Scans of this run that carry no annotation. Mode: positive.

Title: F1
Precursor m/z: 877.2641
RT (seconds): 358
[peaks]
59.0635 : 46
387.9613 : 21
521.9582 : 21
522.9506 : 19
523.9517 : 15
577.5145 : 24
577.5303 : 18
578.5192 : 74
579.5295 : 22
580.9624 : 33
581.9577 : 65
594.9319 : 28
595.9320 : 21
603.5242 : 49
604.5357 : 59
652.0217 : 15
655.9506 : 15
877.2629 : 1000

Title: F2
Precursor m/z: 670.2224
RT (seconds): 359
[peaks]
355.0699 : 35
446.9727 : 1000
448.9891 : 96
460.9514 : 478
491.0345 : 199
551.0923 : 87
670.2250 : 564

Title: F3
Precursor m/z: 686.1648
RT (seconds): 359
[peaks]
355.0707 : 64
357.0682 : 41
446.9360 : 53
460.9524 : 86
506.9748 : 290
520.9545 : 1000
522.9690 : 36
567.0306 : 65
609.0798 : 35
669.1356 : 52
686.1647 : 533

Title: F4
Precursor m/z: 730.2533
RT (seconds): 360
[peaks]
281.0514 : 370
325.0770 : 252
341.1069 : 256
355.0707 : 345
386.9670 : 243
400.9857 : 303
429.0903 : 312
446.9720 : 273
460.9510 : 528
461.0208 : 205
475.0032 : 978
476.9983 : 232
506.9404 : 386
520.9551 : 954
522.9598 : 221
549.0584 : 435
653.1716 : 249
730.2565 : 1000

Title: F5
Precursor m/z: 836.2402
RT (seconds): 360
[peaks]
281.0520 : 265
355.0706 : 1000
371.0994 : 450
429.0873 : 563
503.1008 : 257
520.9501 : 289
522.9541 : 384
580.9565 : 721
582.9563 : 752
594.9398 : 762
596.9406 : 320
610.9917 : 597
640.9554 : 299
651.5378 : 401
654.9525 : 374
655.0120 : 260
739.5766 : 475
801.1658 : 652

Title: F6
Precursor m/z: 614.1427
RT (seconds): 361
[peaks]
73.0494 : 25
252.9833 : 40
254.9927 : 34
299.0081 : 30
312.9868 : 161
326.9668 : 35
372.9525 : 48
386.9692 : 637
432.9188 : 152
432.9542 : 47
446.9389 : 318
446.9710 : 497
460.9511 : 300
492.9964 : 484
495.0075 : 41
506.9747 : 87
597.1161 : 27
614.1421 : 1000

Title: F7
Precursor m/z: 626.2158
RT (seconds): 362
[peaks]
73.0496 : 38
147.0659 : 30
207.0327 : 107
223.0642 : 332
266.9999 : 268
281.0521 : 400
297.0833 : 169
341.0190 : 332
355.0710 : 1000
371.1018 : 948
429.0897 : 303
445.1208 : 464
503.1079 : 32
519.1393 : 70
626.2149 : 492

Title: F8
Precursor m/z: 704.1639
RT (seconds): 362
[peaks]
207.0314 : 67
267.0005 : 137
281.0519 : 172
341.0167 : 89
355.0695 : 171
372.9902 : 119
386.9698 : 92
446.9385 : 109
460.9512 : 204
492.9179 : 73
506.9389 : 203
520.9537 : 384
522.9585 : 69
552.9981 : 178
582.9552 : 102
583.0057 : 81
627.0632 : 67
704.1564 : 1000

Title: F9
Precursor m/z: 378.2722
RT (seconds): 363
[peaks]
86.1000 : 22
104.1132 : 23
118.9208 : 69
136.9314 : 41
145.1222 : 18
162.9465 : 530
184.0729 : 75
222.0221 : 78
223.0077 : 26
240.0299 : 23
246.1521 : 32
264.2682 : 207
265.2718 : 32
308.2320 : 17
369.2685 : 335
369.7675 : 106
372.2563 : 19
378.2729 : 1000

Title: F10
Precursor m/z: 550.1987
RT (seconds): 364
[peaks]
298.9365 : 116
312.9517 : 246
326.9650 : 311
328.9617 : 99
369.0075 : 84
372.9863 : 173
386.9681 : 489
386.9933 : 59
400.9803 : 64
401.0234 : 67
403.0776 : 85
429.0526 : 1000
431.0625 : 122
443.0346 : 174
463.1352 : 101
473.1119 : 160
533.1693 : 167
550.2010 : 324

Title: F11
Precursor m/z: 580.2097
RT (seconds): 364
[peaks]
312.9540 : 36
370.9377 : 41
372.9887 : 227
386.9698 : 1000
388.9842 : 73
391.0007 : 61
433.0477 : 115
493.1049 : 57
580.2098 : 135

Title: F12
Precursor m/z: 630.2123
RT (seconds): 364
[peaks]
225.0602 : 94
268.9972 : 92
283.0501 : 159
343.0153 : 122
356.0719 : 104
357.0690 : 389
358.0696 : 182
359.0663 : 260
372.1031 : 128
373.0995 : 482
374.1001 : 211
375.0985 : 315
433.0856 : 86
447.1187 : 129
449.1170 : 182
460.9525 : 89
520.9547 : 174
630.2139 : 1000

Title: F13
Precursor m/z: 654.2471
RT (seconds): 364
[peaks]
374.9876 : 61
387.9863 : 50
388.9719 : 62
401.9894 : 51
404.9674 : 51
446.9730 : 273
447.9654 : 140
460.9533 : 747
464.9782 : 122
474.9857 : 82
476.0139 : 55
495.1087 : 98
507.0318 : 71
520.9599 : 65
535.0591 : 73
567.0640 : 75
577.1133 : 91
654.2461 : 1000

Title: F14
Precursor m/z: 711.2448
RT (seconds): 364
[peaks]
59.0633 : 182
461.9515 : 200
534.9825 : 54
651.1304 : 59
711.2470 : 1000

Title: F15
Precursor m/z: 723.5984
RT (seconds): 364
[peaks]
510.5234 : 15
534.5192 : 11
540.5317 : 108
664.5227 : 289
723.5969 : 1000

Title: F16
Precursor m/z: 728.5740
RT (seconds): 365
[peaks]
184.0730 : 340
264.2677 : 34
461.8190 : 32
462.3083 : 33
516.5118 : 107
521.9595 : 28
534.5236 : 116
540.5352 : 60
556.5051 : 214
680.4963 : 353
681.4937 : 63
699.0374 : 106
699.5363 : 33
717.5883 : 937
718.6002 : 189
728.5739 : 1000

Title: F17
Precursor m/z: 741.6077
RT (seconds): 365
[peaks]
556.5055 : 64
557.5081 : 142
558.5131 : 511
681.5020 : 177
682.5039 : 1000

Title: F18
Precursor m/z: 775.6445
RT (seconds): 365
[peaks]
184.0735 : 266
717.5886 : 1000
775.6422 : 151

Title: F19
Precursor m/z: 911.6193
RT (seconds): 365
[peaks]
184.0734 : 204
717.5897 : 1000
911.6180 : 213

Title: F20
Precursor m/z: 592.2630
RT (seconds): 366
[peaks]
326.9657 : 1000
328.9822 : 199
344.9770 : 168
346.9937 : 180
371.0280 : 82
389.0395 : 285
431.0820 : 33
445.1019 : 30
449.0963 : 70
592.2618 : 155

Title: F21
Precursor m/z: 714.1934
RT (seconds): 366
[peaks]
252.9822 : 419
255.0013 : 164
268.9791 : 528
270.9949 : 208
297.0468 : 157
326.9660 : 117
446.9749 : 439
460.9531 : 1000
462.9460 : 182
476.9785 : 225
506.9763 : 369
507.0200 : 110
520.9550 : 723
521.0396 : 181
522.9547 : 193
653.9977 : 116
654.1361 : 116
714.1865 : 410

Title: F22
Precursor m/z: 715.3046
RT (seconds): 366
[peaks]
252.9856 : 382
268.9784 : 406
355.0747 : 367
446.9775 : 419
447.9702 : 1000
460.9498 : 782
461.9475 : 818
477.9847 : 401
479.9907 : 475
507.9744 : 521
521.9585 : 728
522.0446 : 528
536.0673 : 318
580.9598 : 348
594.9345 : 775
638.1646 : 328
654.9404 : 425
670.9402 : 374

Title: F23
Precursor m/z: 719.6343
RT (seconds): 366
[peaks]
125.0004 : 32
184.0740 : 1000
185.0769 : 430
186.0782 : 198
701.5867 : 59
717.3089 : 47

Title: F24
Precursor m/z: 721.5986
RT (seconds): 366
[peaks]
184.0734 : 252
185.0768 : 137
186.0785 : 132
187.0807 : 27
188.0839 : 10
703.5827 : 12
719.6038 : 24
721.6022 : 1000

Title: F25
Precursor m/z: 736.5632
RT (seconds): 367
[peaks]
264.2695 : 7
294.2793 : 12
346.0221 : 6
469.8046 : 19
516.5150 : 80
517.5182 : 12
534.5233 : 86
535.5349 : 12
670.4531 : 7
678.4589 : 6
696.4622 : 27
697.4739 : 6
707.0284 : 67
707.5321 : 18
734.2178 : 16
736.5642 : 1000

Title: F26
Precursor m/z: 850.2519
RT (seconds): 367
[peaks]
221.0836 : 15
223.0637 : 28
266.9999 : 42
281.0508 : 81
297.0811 : 34
341.0186 : 92
355.0698 : 374
371.1006 : 297
415.0335 : 17
429.0881 : 148
445.1191 : 187
463.1271 : 15
503.1070 : 52
519.1395 : 36
577.1243 : 27
739.5751 : 17
815.2119 : 141
850.2499 : 1000

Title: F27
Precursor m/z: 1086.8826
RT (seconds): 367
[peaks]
184.0730 : 73
266.9989 : 10
281.0470 : 14
341.0153 : 16
355.0726 : 17
429.0870 : 11
680.4914 : 63
717.5847 : 306
718.5932 : 90
728.5768 : 24
729.0812 : 14
739.5731 : 246
740.5670 : 34
740.5978 : 21
820.1023 : 22
820.6207 : 15
1086.8696 : 1000

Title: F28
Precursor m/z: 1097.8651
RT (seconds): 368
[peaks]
556.4973 : 30
680.4968 : 165
739.5710 : 1000
740.5745 : 147
1097.8634 : 540

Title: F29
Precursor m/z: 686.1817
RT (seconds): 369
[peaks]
207.0327 : 44
223.0635 : 94
266.9992 : 51
281.0520 : 188
297.0834 : 80
341.0175 : 51
355.0707 : 406
371.1014 : 261
373.0818 : 27
429.0891 : 124
460.9498 : 35
477.0049 : 25
506.9749 : 86
520.9556 : 296
567.0323 : 27
580.9564 : 46
669.1473 : 43
686.1809 : 1000

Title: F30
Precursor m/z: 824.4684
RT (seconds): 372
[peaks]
485.1940 : 14
554.2160 : 343
579.5321 : 21
580.5364 : 17
581.5422 : 26
630.1555 : 22
737.4451 : 97
739.5714 : 12
766.5588 : 28
824.4725 : 1000

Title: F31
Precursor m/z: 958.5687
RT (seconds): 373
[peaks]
116.9687 : 24
195.0357 : 328
579.5327 : 127
764.5463 : 96
958.5703 : 1000

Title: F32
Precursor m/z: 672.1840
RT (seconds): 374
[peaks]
252.9834 : 56
254.9899 : 60
312.9872 : 45
326.9661 : 27
386.9693 : 124
432.9200 : 200
446.9363 : 470
446.9710 : 109
460.9514 : 507
462.9492 : 33
492.9958 : 357
506.9754 : 427
508.9774 : 83
520.9540 : 310
551.0366 : 30
553.0513 : 63
614.1791 : 26
672.1839 : 1000

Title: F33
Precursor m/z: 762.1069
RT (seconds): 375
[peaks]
184.0733 : 1000
386.9658 : 229
400.9879 : 200
446.9380 : 349
460.9510 : 479
508.9733 : 229
520.9538 : 668
522.9538 : 650
566.9808 : 214
580.9552 : 287
582.9584 : 310
583.0099 : 340
594.9367 : 252
596.9341 : 287
640.9581 : 272
654.9388 : 382
715.9502 : 271
762.1146 : 699

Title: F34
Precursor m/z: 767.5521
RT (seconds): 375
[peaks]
579.5347 : 100
580.5363 : 409
581.5404 : 278
582.5441 : 1000
767.5521 : 817

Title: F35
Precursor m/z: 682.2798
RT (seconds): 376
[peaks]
386.9700 : 827
402.9634 : 1000
404.9799 : 230
422.9931 : 54
445.0092 : 39
446.9746 : 100
447.0261 : 189
460.9511 : 59
465.0371 : 61
489.0714 : 282
507.0858 : 157
520.9530 : 41
521.1011 : 38
535.1123 : 40
549.1284 : 266
563.1478 : 59
609.1775 : 50
682.2797 : 621

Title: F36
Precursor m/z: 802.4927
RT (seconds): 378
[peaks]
184.0750 : 14
195.0041 : 52
223.9728 : 74
429.2369 : 12
445.2027 : 60
460.9479 : 10
520.9161 : 14
520.9572 : 65
532.2376 : 66
536.9509 : 53
579.5342 : 116
581.0084 : 11
594.9325 : 10
601.5184 : 31
641.0724 : 11
715.4602 : 157
773.5285 : 49
802.4968 : 1000

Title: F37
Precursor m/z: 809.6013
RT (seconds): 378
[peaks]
59.0655 : 245
231.0745 : 12
579.5339 : 25
616.1754 : 39
807.0254 : 76
809.6000 : 1000

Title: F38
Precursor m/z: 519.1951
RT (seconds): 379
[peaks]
59.0654 : 66
252.9888 : 114
267.0020 : 273
285.0463 : 175
324.9864 : 81
325.1756 : 65
326.9669 : 242
327.0046 : 420
327.0355 : 136
341.0171 : 1000
345.0081 : 134
370.0483 : 104
386.9664 : 141
387.0858 : 248
400.9868 : 198
414.9924 : 137
415.0721 : 360
459.0502 : 77

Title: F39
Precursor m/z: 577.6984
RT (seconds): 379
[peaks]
57.0764 : 59
59.0628 : 182
59.0688 : 61
121.1010 : 87
328.9556 : 1000
387.9745 : 543
460.9548 : 507
517.9938 : 538

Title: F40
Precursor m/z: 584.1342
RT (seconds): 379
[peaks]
195.0365 : 144
312.9875 : 321
326.9664 : 107
372.9524 : 302
372.9892 : 316
386.9691 : 851
388.9682 : 383
400.9847 : 262
432.9918 : 592
434.9930 : 377
446.9719 : 721
460.9881 : 267
475.0043 : 138
507.0497 : 213
521.0292 : 181
521.9506 : 127
523.9521 : 109
584.1302 : 1000

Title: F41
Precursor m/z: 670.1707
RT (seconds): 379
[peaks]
239.0041 : 359
252.9840 : 1000
254.9995 : 424
268.9784 : 284
270.9944 : 285
297.0463 : 685
313.0469 : 56
355.0859 : 61
356.1225 : 60
432.9200 : 86
446.9362 : 186
446.9743 : 68
460.9503 : 310
506.9737 : 527
508.9881 : 64
520.9521 : 238
551.0397 : 103
670.1649 : 770

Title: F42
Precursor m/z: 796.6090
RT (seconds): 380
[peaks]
327.2899 : 47
579.5328 : 1000
796.6042 : 839

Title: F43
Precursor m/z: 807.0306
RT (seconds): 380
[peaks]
326.9669 : 193
386.9712 : 210
461.9615 : 184
521.9832 : 244
535.9749 : 223
537.9699 : 198
569.1743 : 229
579.5300 : 1000
581.9517 : 155
595.9619 : 470
643.0207 : 244
656.0054 : 164
702.9340 : 227
702.9734 : 170
730.9147 : 173
744.9625 : 175
746.9950 : 409
788.9543 : 180

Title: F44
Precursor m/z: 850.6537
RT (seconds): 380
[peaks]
549.4890 : 32
551.4995 : 77
577.5178 : 141
579.5366 : 147
789.4958 : 67
790.4975 : 1000
850.6542 : 666

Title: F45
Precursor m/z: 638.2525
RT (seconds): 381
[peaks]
386.9688 : 1000
388.9834 : 94
402.9645 : 203
404.9808 : 45
431.0325 : 127
432.9945 : 69
446.9717 : 196
449.0433 : 82
451.0055 : 38
460.9521 : 43
491.0917 : 146
551.1478 : 50
638.2507 : 281

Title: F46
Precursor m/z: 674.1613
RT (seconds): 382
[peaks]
434.9191 : 67
446.9358 : 42
446.9724 : 32
447.9359 : 35
448.9342 : 183
460.9515 : 56
461.9534 : 44
462.9493 : 176
494.9947 : 83
508.9740 : 175
522.9529 : 79
555.0476 : 35
557.1627 : 36
597.0587 : 38
614.1816 : 99
616.1766 : 1000

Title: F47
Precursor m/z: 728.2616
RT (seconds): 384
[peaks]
252.9835 : 529
254.9985 : 247
268.9780 : 578
270.9937 : 346
297.0464 : 306
313.0409 : 163
355.0880 : 164
446.9717 : 505
460.9506 : 1000
462.9666 : 71
506.9745 : 300
507.0290 : 88
520.9539 : 660
522.9693 : 46
549.0767 : 174
567.0325 : 74
609.1331 : 114
728.2626 : 484

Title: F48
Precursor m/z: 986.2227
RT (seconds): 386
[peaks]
598.1653 : 41
792.1937 : 1000
986.2242 : 310

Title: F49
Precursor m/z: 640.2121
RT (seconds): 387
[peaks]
73.0493 : 40
372.9524 : 57
386.9684 : 232
388.9661 : 88
432.9929 : 368
444.9549 : 30
446.9718 : 1000
448.9799 : 54
460.9514 : 163
461.0237 : 78
475.0024 : 141
493.0507 : 62
521.0805 : 89
563.1288 : 128
623.1848 : 55
640.2122 : 628

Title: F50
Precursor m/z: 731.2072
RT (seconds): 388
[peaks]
184.0730 : 45
254.9818 : 39
270.9824 : 44
433.9197 : 74
446.9359 : 109
447.9354 : 231
460.9511 : 148
461.9516 : 307
462.9489 : 40
463.9483 : 65
506.9749 : 204
507.9745 : 760
509.9879 : 124
520.9540 : 285
521.9543 : 1000
523.9527 : 91
552.0383 : 158
612.0959 : 64

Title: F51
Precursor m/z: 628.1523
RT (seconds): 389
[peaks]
312.9877 : 147
371.0998 : 97
386.9697 : 628
388.9602 : 88
403.0200 : 102
419.0482 : 103
432.9197 : 125
446.9393 : 296
446.9705 : 535
460.9512 : 218
481.4284 : 94
492.9978 : 549
495.0154 : 91
520.9564 : 89
521.9568 : 283
551.1481 : 250
581.9554 : 173
628.1592 : 1000

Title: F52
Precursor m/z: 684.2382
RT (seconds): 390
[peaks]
252.9818 : 32
446.9726 : 1000
448.9884 : 58
460.9511 : 417
491.0347 : 205
509.0468 : 39
551.0938 : 93
684.2376 : 640

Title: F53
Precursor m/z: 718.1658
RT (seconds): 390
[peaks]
184.0734 : 940
185.0768 : 119
252.9843 : 69
312.9891 : 65
314.9846 : 103
326.9637 : 76
328.9662 : 77
446.9750 : 66
460.9536 : 171
520.9560 : 183
522.9558 : 177
552.9942 : 94
568.9752 : 87
582.9601 : 69
655.9390 : 123
657.9457 : 75
715.9426 : 133
718.1651 : 1000

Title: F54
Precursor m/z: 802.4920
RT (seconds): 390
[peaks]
223.9711 : 21
445.2045 : 235
463.2145 : 33
520.9543 : 26
532.2343 : 325
715.4587 : 680
802.4938 : 1000

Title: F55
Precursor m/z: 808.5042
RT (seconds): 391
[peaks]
451.2188 : 25
538.2420 : 33
614.1802 : 90
721.4745 : 350
808.5066 : 1000

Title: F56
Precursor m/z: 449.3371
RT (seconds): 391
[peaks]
59.0640 : 1000
116.9663 : 115
150.0276 : 39
195.0373 : 127
255.0013 : 61
269.9767 : 42
326.9603 : 172
328.9546 : 52
386.9673 : 275
388.9376 : 87
388.9656 : 87
431.0237 : 158

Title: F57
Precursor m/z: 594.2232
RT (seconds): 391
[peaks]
266.9984 : 141
285.0457 : 66
326.9663 : 345
327.0017 : 167
341.0191 : 297
343.0329 : 77
372.9899 : 147
386.9679 : 1000
388.9823 : 86
391.0014 : 127
401.0198 : 55
415.0356 : 833
415.0725 : 347
431.0683 : 107
433.0826 : 226
451.0575 : 139
475.1306 : 641
517.1769 : 78

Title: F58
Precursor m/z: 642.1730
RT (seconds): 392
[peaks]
312.9871 : 61
326.9653 : 89
372.9869 : 73
386.9679 : 413
400.9851 : 118
432.9924 : 219
434.9903 : 109
446.9359 : 72
446.9711 : 1000
448.9710 : 129
460.9507 : 678
475.0041 : 84
521.0258 : 421
523.0405 : 57
535.0051 : 108
565.0856 : 67
625.1450 : 104
642.1732 : 919

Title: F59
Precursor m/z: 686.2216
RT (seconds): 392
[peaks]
223.0625 : 53
266.9993 : 88
281.0508 : 127
341.0183 : 178
355.0705 : 619
357.0870 : 49
371.1023 : 79
429.0894 : 387
446.9365 : 34
446.9721 : 42
447.9685 : 28
448.9720 : 186
460.9501 : 96
462.9467 : 75
493.0319 : 32
503.1060 : 58
553.0908 : 29
686.2170 : 1000

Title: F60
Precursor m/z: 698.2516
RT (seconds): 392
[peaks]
326.9683 : 59
386.9644 : 87
402.9652 : 85
446.9719 : 158
448.9676 : 104
450.9879 : 60
460.9509 : 267
460.9789 : 55
475.0025 : 909
477.0174 : 185
506.9761 : 57
519.0655 : 166
537.0792 : 76
579.1319 : 154
594.1732 : 55
621.1657 : 56
638.1592 : 143
698.2512 : 1000

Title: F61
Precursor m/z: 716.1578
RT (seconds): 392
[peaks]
252.9813 : 107
312.9872 : 177
326.9665 : 166
460.9439 : 82
460.9623 : 70
506.9719 : 88
508.9698 : 140
520.9537 : 301
521.9532 : 95
522.9536 : 551
534.9671 : 70
550.9932 : 102
566.9808 : 157
580.9543 : 113
595.0176 : 88
639.0759 : 73
655.9232 : 122
716.1680 : 1000

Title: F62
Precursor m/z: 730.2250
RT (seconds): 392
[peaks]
326.9662 : 26
432.9207 : 80
446.9356 : 215
460.9514 : 323
506.9750 : 664
508.9903 : 50
520.9551 : 818
522.9573 : 31
551.0381 : 149
611.0892 : 53
730.2264 : 1000

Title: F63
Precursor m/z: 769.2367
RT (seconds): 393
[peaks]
59.0639 : 89
184.0732 : 31
268.9780 : 31
446.9348 : 43
460.9568 : 63
476.0089 : 31
520.9522 : 96
579.5344 : 185
580.5379 : 1000
752.5541 : 111
769.2413 : 311

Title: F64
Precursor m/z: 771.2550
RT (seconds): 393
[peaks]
59.0638 : 149
184.0736 : 19
460.9519 : 15
461.9516 : 12
476.0177 : 11
521.9447 : 17
522.9540 : 13
537.9478 : 22
580.5355 : 82
580.9728 : 11
581.5338 : 15
582.5536 : 11
594.9355 : 14
654.9351 : 14
711.0561 : 24
711.1529 : 17
730.4464 : 17
771.2514 : 1000

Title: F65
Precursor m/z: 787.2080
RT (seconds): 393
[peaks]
59.0640 : 182
184.0729 : 197
207.9981 : 690
252.9829 : 153
268.9781 : 614
269.9789 : 395
270.9950 : 384
271.9937 : 229
313.0416 : 164
314.0402 : 136
355.0900 : 151
520.9567 : 238
521.9564 : 537
537.9507 : 124
580.5359 : 378
602.5162 : 140
700.4962 : 141
787.2019 : 1000

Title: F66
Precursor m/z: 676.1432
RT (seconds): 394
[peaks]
314.9843 : 31
372.9901 : 43
373.9910 : 41
374.9887 : 89
388.9676 : 50
448.9335 : 36
448.9717 : 84
462.9525 : 73
508.9366 : 38
508.9704 : 55
522.9506 : 110
554.9945 : 88
557.1639 : 31
616.1762 : 1000
676.1423 : 472

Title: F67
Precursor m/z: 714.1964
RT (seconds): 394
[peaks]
446.9356 : 50
460.9500 : 90
506.9763 : 281
520.9550 : 1000
522.9584 : 66
535.0042 : 53
548.9860 : 55
595.0701 : 66
637.1097 : 70
654.1210 : 45
655.1215 : 34
697.1665 : 39
714.1978 : 645

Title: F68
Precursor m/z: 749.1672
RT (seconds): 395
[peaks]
463.9508 : 36
521.9528 : 64
522.9505 : 35
523.9146 : 60
523.9530 : 69
568.9781 : 68
569.9782 : 216
581.9528 : 50
582.9536 : 193
583.9560 : 698
585.9716 : 35
587.9831 : 34
595.9444 : 41
597.9324 : 60
630.0305 : 61
672.0757 : 35
732.1413 : 53
749.1702 : 1000

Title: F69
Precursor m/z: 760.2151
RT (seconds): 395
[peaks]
184.0732 : 572
281.0505 : 35
341.0196 : 37
343.0167 : 26
355.0690 : 85
371.1012 : 64
429.0876 : 68
431.0847 : 55
520.9543 : 48
521.9586 : 52
522.9523 : 205
524.9638 : 26
538.9536 : 39
580.9722 : 54
594.9756 : 98
653.1402 : 33
758.1884 : 32
760.2197 : 1000

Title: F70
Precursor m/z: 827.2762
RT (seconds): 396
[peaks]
59.0640 : 142
460.9511 : 20
520.9492 : 43
555.2224 : 41
556.2378 : 37
557.2238 : 24
594.9409 : 18
615.1666 : 33
617.1830 : 18
632.1673 : 65
632.9757 : 32
633.1760 : 571
649.1729 : 33
767.0236 : 18
786.5276 : 20
809.1920 : 33
809.5031 : 49
827.2804 : 1000

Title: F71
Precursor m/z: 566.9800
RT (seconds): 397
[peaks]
195.0363 : 37
371.0536 : 73
372.0567 : 76
373.0596 : 134
386.9682 : 109
446.9360 : 159
460.9516 : 431
462.9450 : 40
492.9166 : 43
504.9269 : 55
506.9387 : 124
506.9716 : 262
509.2998 : 211
518.9349 : 43
520.9536 : 1000
522.9521 : 50
548.9872 : 59
566.9799 : 361

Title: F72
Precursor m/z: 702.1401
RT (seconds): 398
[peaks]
326.9661 : 122
386.9695 : 247
388.9660 : 145
446.9716 : 122
447.9723 : 126
448.9705 : 566
450.9669 : 174
460.9511 : 535
461.9516 : 248
462.9489 : 1000
506.9380 : 166
520.9548 : 794
523.0242 : 206
537.0049 : 479
566.9780 : 775
580.9578 : 546
655.9409 : 125
702.1410 : 943

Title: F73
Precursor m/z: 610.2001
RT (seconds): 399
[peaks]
326.9680 : 103
372.9558 : 181
372.9908 : 78
386.9698 : 1000
388.9674 : 131
400.9846 : 226
414.9988 : 109
429.0162 : 127
443.0357 : 67
446.9732 : 97
461.0224 : 177
475.0039 : 92
489.0569 : 511
491.0748 : 73
503.0352 : 229
533.1190 : 143
593.1729 : 101
610.1996 : 792

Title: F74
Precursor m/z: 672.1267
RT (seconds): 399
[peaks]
239.0044 : 783
252.9841 : 401
254.9995 : 152
297.0460 : 266
299.0077 : 793
312.9864 : 1000
326.9659 : 251
357.0497 : 168
372.9890 : 81
386.9673 : 108
441.9869 : 111
446.9710 : 81
460.9515 : 291
506.9385 : 135
520.9550 : 503
552.9987 : 289
566.9792 : 195
672.1299 : 865

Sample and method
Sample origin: Homo sapiens
Run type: standard
Data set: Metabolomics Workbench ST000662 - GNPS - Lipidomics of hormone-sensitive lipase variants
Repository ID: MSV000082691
